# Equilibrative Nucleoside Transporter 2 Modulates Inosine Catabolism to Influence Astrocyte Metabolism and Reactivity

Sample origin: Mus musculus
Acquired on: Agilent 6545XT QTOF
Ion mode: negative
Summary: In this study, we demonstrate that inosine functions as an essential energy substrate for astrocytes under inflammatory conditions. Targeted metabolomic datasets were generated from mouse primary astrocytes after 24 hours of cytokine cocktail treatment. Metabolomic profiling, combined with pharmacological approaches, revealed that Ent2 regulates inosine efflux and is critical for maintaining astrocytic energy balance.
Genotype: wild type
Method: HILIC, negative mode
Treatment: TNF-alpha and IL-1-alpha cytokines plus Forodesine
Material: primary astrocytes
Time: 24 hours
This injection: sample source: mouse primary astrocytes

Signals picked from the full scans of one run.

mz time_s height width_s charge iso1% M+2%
314.9 326 3.8e2 4 - - -
232.9 327 7.2e2 8 - - -
158.9 327 5.1e2 6 - - -
198.9 327 3.9e2 10 - - -
97.0 327 1.3e5 6 - - -
194.9 327 1.5e4 6 - - -
176.9 327 7.5e3 6 - - -
292.9 327 3.9e3 7 - - -
236.9 327 3.0e3 4 - - -
278.9 327 2.8e3 4 - - -
63.0 327 2.3e3 10 - - -
254.9 327 1.1e3 4 - - -
216.9 327 8.8e2 9 - - -
334.9 327 8.1e2 5 - - -
156.9 327 8.1e2 4 - - -
428.9 327 7.7e2 5 - - -
314.9 327 7.0e2 6 - - -
296.9 327 6.3e2 4 - - -
199.0 327 5.9e2 5 - - -
512.8 327 4.1e2 5 - - -
79.0 328 3.8e5 9 1 0 -
390.9 328 1.0e3 6 - - -
414.8 328 8.9e2 4 - - -
99.0 328 7.4e2 6 - - -
234.9 328 5.6e2 5 - - -
260.9 328 4.8e2 3 - - -
412.9 328 4.0e2 8 - - -
330.9 328 7.9e2 9 - - -
181.0 328 3.5e2 2 - - -
354.1 329 1.4e3 3 - - -
488.9 329 3.8e2 4 - - -
426.0 329 1.1e4 3 1 9 -
524.0 329 3.8e2 3 - - -
178.9 331 1.9e3 12 - - -
322.0 331 5.5e2 3 - - -
140.0 333 2.9e3 4 - - -
167.0 334 3.5e3 3 - - -
185.0 335 1.4e3 3 - - -
338.1 338 9.4e2 3 - - -
73.0 338 5.9e2 4 - - -
153.0 341 4.6e2 2 - - -
197.0 341 4.5e2 2 - - -
129.0 343 1.5e3 15 - - -
147.0 343 1.2e3 14 - - -
103.0 343 4.7e2 9 - - -
726.1 343 2.0e3 3 1 29 18
362.6 343 1.4e3 3 - - -
363.1 343 5.8e2 2 - - -
403.0 344 1.3e3 3 - - -
191.0 344 9.0e3 31 - - -
87.0 344 7.5e3 15 - - -
242.1 344 5.7e2 8 - - -
168.0 345 2.9e3 6 - - -
85.0 346 4.5e3 15 - - -
194.9 346 9.7e2 4 - - -
294.0 346 5.3e2 20 - - -
111.0 346 6.3e3 26 - - -
610.1 348 8.0e2 3 - - -
192.0 348 6.5e2 21 - - -
174.9 349 1.8e3 13 - - -
337.0 349 6.5e2 17 - - -
112.0 349 4.0e2 11 - - -
295.0 350 2.0e3 24 1 18 -
255.2 350 4.6e2 233 - - -
373.0 350 4.6e2 8 - - -
252.9 351 4.1e2 9 - - -
234.9 352 8.1e2 10 - - -
116.9 352 4.2e2 8 - - -
592.1 353 1.1e3 3 - - -
543.9 354 9.2e2 5 - - -
506.0 355 4.8e4 3 1 6 1
528.0 355 1.0e3 5 - - -
426.0 355 6.5e2 5 - - -
588.0 355 3.6e2 2 - - -
579.0 356 2.3e3 2 - - -
194.9 356 5.0e2 7 - - -
240.1 358 2.1e3 3 - - -
110.0 358 1.6e3 3 - - -
320.1 358 8.4e3 3 1 9 -
302.1 358 5.8e3 3 1 11 -
216.1 358 7.1e2 3 - - -
97.0 360 3.7e3 9 - - -
66.0 363 3.7e2 16 - - -
442.0 364 7.3e2 5 - - -
294.0 364 3.7e2 7 - - -
259.0 365 5.8e2 2 - - -
59.0 365 5.4e2 29 - - -
436.1 365 1.1e3 3 - - -
197.0 366 4.0e2 11 - - -
62.0 366 3.5e2 7 - - -
141.0 367 4.8e2 12 - - -
136.9 367 3.6e2 4 - - -
176.9 368 8.5e2 14 - - -
164.0 369 3.9e2 15 - - -
79.0 370 1.1e4 6 - - -
194.9 370 1.4e3 15 - - -
435.1 370 7.7e2 15 - - -
116.9 370 5.9e2 15 - - -
234.9 370 5.8e2 3 - - -
78.0 370 3.6e2 13 - - -
483.0 370 4.4e3 3 1 9 -
97.0 370 2.8e3 4 - - -
403.6 373 8.2e2 5 - - -
611.1 374 3.9e4 3 1 14 5
272.1 374 1.1e3 4 - - -
306.1 374 9.1e2 4 - - -
305.6 374 6.4e2 3 - - -
304.1 374 4.9e2 3 - - -
128.0 374 4.2e2 3 - - -
305.1 374 2.0e3 4 - - -
633.1 374 7.4e2 5 - - -
649.1 374 6.8e2 4 - - -
230.5 377 5.3e2 2 - - -
145.1 380 4.4e2 9 - - -
85.0 381 1.8e3 22 - - -
482.0 381 1.0e3 5 - - -
535.1 384 5.9e2 4 - - -
79.0 387 5.0e3 2 - - -
79.0 388 5.2e3 6 - - -
121.0 389 2.2e3 219 - - -
522.0 389 1.3e3 5 - - -
174.9 389 4.2e2 11 - - -
165.0 391 6.8e2 159 - - -
197.0 396 6.1e2 18 - - -
99.9 396 3.5e2 12 - - -
80.9 399 3.5e2 18 - - -
116.9 400 8.9e2 81 - - -
77.0 401 1.3e3 158 - - -
129.0 404 3.5e2 4 - - -
175.0 405 3.5e2 13 - - -
85.0 408 7.3e2 5 - - -
79.0 411 3.0e3 4 - - -
62.0 412 5.8e2 167 - - -
79.0 413 2.6e3 3 - - -
85.0 414 7.3e2 6 - - -
197.0 415 9.8e2 23 - - -
85.0 416 7.0e2 6 - - -
417.1 416 3.4e2 15 - - -
79.0 417 2.4e3 4 - - -
79.0 420 2.3e3 4 - - -
85.0 423 7.1e2 4 - - -
79.0 426 2.1e3 4 - - -
85.0 428 5.8e2 3 - - -
79.0 429 2.1e3 4 - - -
176.9 429 1.1e3 81 - - -
199.0 431 3.7e2 22 - - -
197.0 432 1.1e3 15 - - -
85.0 432 5.8e2 4 - - -
79.0 434 1.8e3 6 - - -
195.9 435 4.1e2 60 - - -
79.0 439 1.7e3 3 - - -
259.6 439 3.5e2 11 - - -
85.0 440 6.9e2 7 - - -
79.0 442 1.7e3 6 - - -
85.0 443 4.6e2 3 - - -
234.0 444 6.6e2 82 - - -
417.1 444 4.0e2 20 - - -
80.9 446 3.5e2 16 - - -
199.0 447 3.8e2 10 - - -
85.0 447 5.7e2 6 - - -
189.0 449 3.5e2 6 - - -
272.9 450 4.6e2 75 - - -
344.0 450 3.5e2 5 - - -
79.0 453 1.6e3 4 - - -
259.6 453 4.5e2 12 - - -
195.9 453 3.9e2 17 - - -
164.0 454 5.4e2 48 - - -
175.0 454 4.1e2 42 - - -
435.1 455 9.0e2 41 - - -
79.0 455 1.3e3 7 - - -
179.0 458 3.5e2 7 - - -
197.0 459 1.1e3 29 - - -
85.0 461 6.9e2 17 - - -
79.0 465 1.4e3 5 - - -
234.0 466 6.1e2 5 - - -
295.0 468 3.5e2 12 - - -
292.9 468 3.6e2 8 - - -
194.9 469 1.9e3 227 - - -
85.0 470 3.8e2 2 - - -
197.0 471 1.1e3 19 - - -
79.0 473 1.4e3 10 - - -
234.0 477 6.3e2 12 - - -
79.0 480 1.3e3 5 - - -
85.0 482 6.0e2 14 - - -
234.0 488 6.0e2 8 - - -
79.0 489 1.1e3 2 - - -
197.0 489 1.1e3 3 - - -
197.0 490 1.1e3 3 - - -
79.0 492 1.3e3 6 - - -
272.9 493 5.2e2 78 - - -
197.0 495 1.0e3 3 - - -
234.0 495 5.9e2 6 - - -
156.9 496 3.7e2 11 - - -
79.0 496 1.3e3 6 - - -
120.0 500 3.6e2 6 - - -
265.1 501 4.4e2 48 - - -
436.1 502 4.4e2 44 - - -
79.0 505 1.0e3 4 - - -
257.0 506 3.5e2 26 - - -
234.0 508 5.6e2 3 - - -
80.9 508 3.7e2 16 - - -
79.0 508 1.1e3 5 - - -
195.9 508 3.6e2 58 - - -
344.0 509 4.2e2 52 - - -
295.0 511 4.3e2 38 - - -
155.9 517 6.2e2 226 - - -
234.0 518 5.5e2 2 - - -
197.0 519 1.3e3 29 - - -
683.3 519 7.2e2 17 - - -
79.0 520 8.9e2 4 - - -
154.9 522 4.5e3 299 - - -
195.9 523 3.5e2 10 - - -
179.0 525 4.3e2 16 - - -
483.7 525 3.7e2 6 - - -
197.0 527 1.2e3 7 - - -
234.0 527 6.2e2 11 - - -
79.0 530 1.0e3 6 - - -
173.0 534 5.6e3 295 - - -
197.0 534 1.1e3 3 - - -
156.9 534 4.2e2 61 - - -
234.0 536 6.4e2 12 - - -
197.0 537 1.1e3 12 - - -
97.0 538 4.5e2 78 - - -
79.0 538 1.0e3 13 - - -
120.0 541 3.7e2 8 - - -
120.0 546 3.6e2 5 - - -
234.0 547 6.0e2 4 - - -
79.0 550 9.1e2 4 - - -
199.0 551 5.3e2 153 - - -
197.0 553 1.2e3 11 - - -
120.0 555 3.5e2 5 - - -
79.0 555 1.1e3 3 - - -
234.0 556 5.9e2 11 - - -
303.5 559 4.2e2 15 - - -
234.0 561 5.6e2 4 - - -
197.0 562 1.0e3 4 - - -
120.0 562 5.0e2 5 - - -
197.0 564 1.1e3 6 - - -
79.0 564 1.0e3 9 - - -
79.0 566 1.0e3 4 - - -
208.0 566 3.9e2 41 - - -
120.0 568 4.5e2 7 - - -
301.0 568 4.1e2 112 - - -
303.5 569 4.2e2 8 - - -
234.0 569 6.6e2 8 - - -
197.0 573 1.1e3 7 - - -
489.4 573 4.0e2 4 - - -
360.9 575 3.6e2 5 - - -
79.0 576 9.6e2 8 - - -
120.0 577 3.8e2 8 - - -
174.0 578 6.1e2 231 - - -
179.0 579 3.4e2 11 - - -
234.0 579 5.8e2 4 - - -
232.9 581 1.6e3 226 - - -
83.0 581 3.7e2 4 - - -
258.9 581 7.3e2 179 - - -
79.0 582 1.0e3 7 - - -
234.0 583 5.6e2 7 - - -
120.0 583 4.3e2 6 - - -
79.0 586 1.0e3 2 - - -
257.0 586 5.3e2 192 - - -
120.0 587 4.3e2 15 - - -
234.0 587 6.0e2 3 - - -
156.9 587 3.9e2 12 - - -
303.5 588 3.7e2 19 - - -
79.0 590 9.1e2 4 - - -
197.0 593 9.7e2 2 - - -
463.1 594 3.5e2 14 - - -
255.2 596 3.5e2 22 - - -
120.0 598 4.3e2 8 - - -
79.0 600 1.1e3 12 - - -
156.9 601 3.9e2 36 - - -
484.1 602 4.9e2 15 - - -
478.1 602 3.5e2 18 - - -
234.0 604 6.3e2 9 - - -
79.0 604 8.2e2 6 - - -
120.0 605 4.6e2 5 - - -
489.4 605 3.5e2 4 - - -
120.0 607 4.4e2 10 - - -
234.0 610 6.9e2 6 - - -
179.0 610 3.6e2 8 - - -
79.0 612 1.0e3 7 - - -
260.1 612 3.5e2 9 - - -
234.0 612 5.5e2 6 - - -
95.0 615 2.2e3 385 - - -
197.0 616 1.1e3 7 - - -
469.1 616 3.8e2 4 - - -
120.0 618 3.8e2 2 - - -
234.0 619 5.6e2 5 - - -
120.0 620 3.8e2 3 - - -
347.1 620 3.6e2 10 - - -
255.2 621 3.4e2 12 - - -
234.0 622 6.3e2 4 - - -
111.0 622 3.8e2 18 - - -
79.0 625 8.2e2 11 - - -
120.0 625 4.5e2 7 - - -
234.0 628 6.2e2 5 - - -
416.1 630 3.4e2 4 - - -
79.0 632 7.3e2 6 - - -
234.0 635 6.8e2 7 - - -
463.1 635 5.1e2 69 - - -
120.0 635 5.1e2 7 - - -
197.0 636 1.3e3 46 - - -
79.0 637 7.4e2 15 - - -
234.0 639 5.6e2 6 - - -
85.0 640 3.4e2 12 - - -
120.0 642 5.3e2 4 - - -
111.0 642 3.4e2 7 - - -
234.0 643 6.3e2 3 - - -
79.0 644 7.2e2 9 - - -
78.0 646 7.4e2 117 - - -
120.0 646 4.8e2 4 - - -
234.0 648 6.0e2 6 - - -
120.0 648 4.4e2 3 - - -
136.9 653 1.4e3 285 - - -
120.0 653 5.7e2 3 - - -
79.0 654 6.9e2 5 - - -
156.9 655 3.7e2 30 - - -
255.2 656 3.5e2 7 - - -
508.1 657 3.4e2 16 - - -
120.0 659 5.0e2 8 - - -
234.0 660 7.3e2 14 - - -
79.0 660 7.2e2 7 - - -
120.0 661 4.5e2 3 - - -
111.0 663 3.6e2 5 - - -
79.0 665 6.9e2 4 - - -
120.0 666 4.2e2 2 - - -
97.0 666 3.6e2 2 - - -
79.0 667 6.3e2 9 - - -
175.0 667 5.7e2 55 - - -
234.0 667 7.0e2 6 - - -
77.0 669 9.8e3 335 - - -
255.2 670 4.0e2 18 - - -
251.0 670 3.6e2 5 - - -
234.0 672 6.1e2 4 - - -
120.0 675 5.7e2 11 - - -
484.4 675 3.8e2 2 - - -
234.0 676 7.9e2 7 - - -
79.0 677 8.4e2 20 - - -
97.0 677 3.5e2 4 - - -
121.0 678 2.0e3 148 - - -
83.0 680 3.5e2 7 - - -
234.0 681 8.5e2 5 - - -
489.7 681 4.1e2 55 - - -
516.6 681 5.0e2 118 - - -
292.9 682 6.3e2 182 - - -
120.0 682 6.0e2 4 - - -
463.0 682 5.1e2 9 - - -
360.9 682 4.5e2 21 - - -
484.1 682 6.8e2 53 - - -
489.4 682 4.9e2 88 - - -
466.9 682 4.4e2 13 - - -
197.0 683 1.0e3 46 - - -
344.0 683 5.9e2 57 - - -
335.9 683 4.6e2 23 - - -
233.0 683 3.8e2 24 - - -
396.9 683 5.0e2 39 - - -
303.5 684 6.7e2 35 - - -
260.1 684 4.9e2 56 - - -
301.0 684 4.8e2 31 - - -
469.4 684 4.0e2 29 - - -
336.9 685 1.8e3 29 1 22 -
120.0 685 6.6e2 3 - - -
97.0 686 3.5e2 7 - - -
237.6 686 3.7e2 14 - - -
265.1 687 4.9e2 214 - - -
435.1 687 3.7e3 113 - - -
120.0 687 7.3e2 7 - - -
79.0 687 5.1e2 18 - - -
434.1 687 3.8e2 13 - - -
483.1 687 3.4e2 10 - - -
544.4 688 3.8e2 3 - - -
372.1 688 3.6e2 7 - - -
426.1 688 6.5e2 52 - - -
463.1 689 5.4e2 4 - - -
608.1 689 4.2e2 54 - - -
525.6 691 3.8e2 31 - - -
251.0 691 4.3e2 32 - - -
426.6 692 4.7e2 22 - - -
469.1 693 5.4e2 106 - - -
120.0 694 6.5e2 2 - - -
79.0 694 3.9e2 8 - - -
434.1 695 4.0e2 22 - - -
259.6 696 1.2e3 55 - - -
467.2 696 3.7e2 8 - - -
120.0 696 6.6e2 4 - - -
208.0 697 7.7e2 60 - - -
163.1 697 4.8e2 38 - - -
517.1 697 4.3e2 90 - - -
164.0 700 2.2e3 76 - - -
436.1 700 9.0e2 77 - - -
252.0 701 1.0e3 75 - - -
617.1 702 4.5e2 49 - - -
483.4 702 9.2e2 65 - - -
79.0 702 3.8e2 8 - - -
477.7 703 1.0e3 80 - - -
463.0 703 6.5e2 4 - - -
347.1 703 4.5e2 102 - - -
417.1 705 7.8e2 134 - - -
147.0 705 1.2e3 103 - - -
